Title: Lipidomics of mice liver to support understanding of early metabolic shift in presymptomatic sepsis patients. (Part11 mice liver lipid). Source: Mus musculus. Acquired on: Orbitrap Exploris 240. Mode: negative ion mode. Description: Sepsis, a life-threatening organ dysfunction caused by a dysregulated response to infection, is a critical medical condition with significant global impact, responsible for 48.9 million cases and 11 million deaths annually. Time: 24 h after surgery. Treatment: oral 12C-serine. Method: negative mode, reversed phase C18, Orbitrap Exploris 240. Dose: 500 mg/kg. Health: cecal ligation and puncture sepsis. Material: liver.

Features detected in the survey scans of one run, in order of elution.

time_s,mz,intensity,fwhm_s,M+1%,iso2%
649,565.281,9.1e4,33,-,-
649,1480.889,7.3e4,10,77,42
649,696.486,5.5e4,11,-,-
650,1009.474,1.4e5,12,43,-
650,772.502,1.3e5,9,-,-
650,827.455,1.1e5,9,54,-
650,318.023,6.1e4,19,-,-
651,764.581,1.8e5,11,46,19
651,821.480,1.6e5,12,53,-
651,722.502,1.3e5,9,43,-
651,1071.445,1.1e5,12,44,-
651,998.446,8.4e4,14,77,54
651,962.474,7.9e4,11,-,-
651,1077.463,6.9e4,12,-,-
651,869.490,6.5e4,13,-,-
651,1054.464,5.7e4,14,-,-
651,947.443,5.7e4,14,49,-
651,936.472,5.6e4,14,-,-
651,201.071,5.2e4,11,-,-
651,507.293,5.2e4,16,-,-
651,812.532,2.8e5,12,22,-
651,880.606,2.4e5,11,48,-
651,946.501,1.8e5,13,-,-
651,491.359,1.6e5,12,33,-
651,749.479,1.5e5,9,36,-
651,1138.431,1.2e5,12,57,29
651,956.457,1.1e5,11,89,-
651,695.484,9.1e4,11,-,-
651,746.550,7.3e4,10,-,-
651,858.523,7.1e4,12,-,-
651,211.949,6.4e4,19,-,-
651,1206.418,6.3e4,14,60,-
651,960.456,6.2e4,8,-,-
651,1454.872,6.1e4,10,-,-
651,992.494,5.9e4,12,59,-
651,651.475,5.9e4,9,-,-
651,885.471,5.7e4,12,-,-
651,793.486,5.6e4,10,-,-
651,820.483,4.9e4,10,-,-
652,818.591,2.7e5,14,51,15
652,704.515,1.6e5,9,-,-
652,880.521,1.0e5,13,-,-
652,924.508,1.0e5,12,-,-
652,847.581,5.0e4,13,-,-
653,904.512,2.2e5,11,43,-
653,1002.454,2.2e5,12,59,33
653,862.485,2.1e5,12,-,-
653,1486.086,2.1e5,9,93,49
653,1070.441,1.7e5,12,-,-
653,1001.453,1.3e5,7,-,-
653,887.466,1.2e5,8,89,-
653,1063.422,7.9e4,6,43,-
653,933.462,6.8e4,10,-,-
653,1132.412,6.4e4,13,61,-
653,1040.488,5.4e4,14,-,-
653,802.346,5.0e4,12,-,-
653,801.500,1.7e5,11,-,-
653,868.485,1.2e5,13,-,-
653,203.087,9.8e4,13,-,-
653,1054.551,9.3e4,12,-,-
653,924.458,9.0e4,12,-,-
653,775.505,7.5e4,9,-,-
653,954.498,6.2e4,8,61,-
653,1144.447,4.9e4,14,-,-
654,879.516,2.8e5,11,-,-
654,924.594,2.8e5,13,53,-
654,827.511,1.9e5,11,43,-
654,894.487,1.5e5,11,58,-
654,802.496,1.4e5,11,46,-
654,421.226,1.2e5,14,28,-
654,1076.459,1.2e5,12,-,-
654,972.500,9.7e4,14,-,-
654,465.247,9.5e4,15,26,-
654,946.438,9.4e4,14,-,-
654,890.470,8.9e4,13,76,76
654,925.510,7.7e4,10,61,-
654,1014.423,7.2e4,13,-,-
654,870.484,6.3e4,12,35,-
654,1060.414,5.7e4,12,72,-
654,203.074,5.3e4,13,-,-
654,1088.422,5.2e4,14,62,-
654,1102.460,5.1e4,12,-,-
655,930.456,1.7e5,13,42,37
655,876.520,1.3e5,10,57,-
655,863.491,1.1e5,12,-,-
655,805.535,9.0e4,11,60,-
655,1024.445,8.0e4,13,81,-
655,257.955,7.1e4,18,-,-
655,467.190,6.1e4,16,-,-
655,864.466,5.9e4,13,-,-
655,1066.432,5.6e4,13,-,-
655,1092.432,5.3e4,14,-,-
655,1014.489,5.2e4,14,-,-
655,826.500,1.9e5,12,-,-
655,986.563,1.5e5,11,59,-
655,254.957,1.3e5,44,-,-
655,947.507,9.5e4,14,-,-
655,742.469,9.1e4,10,-,-
655,846.576,8.4e4,12,-,-
655,889.482,8.4e4,12,-,-
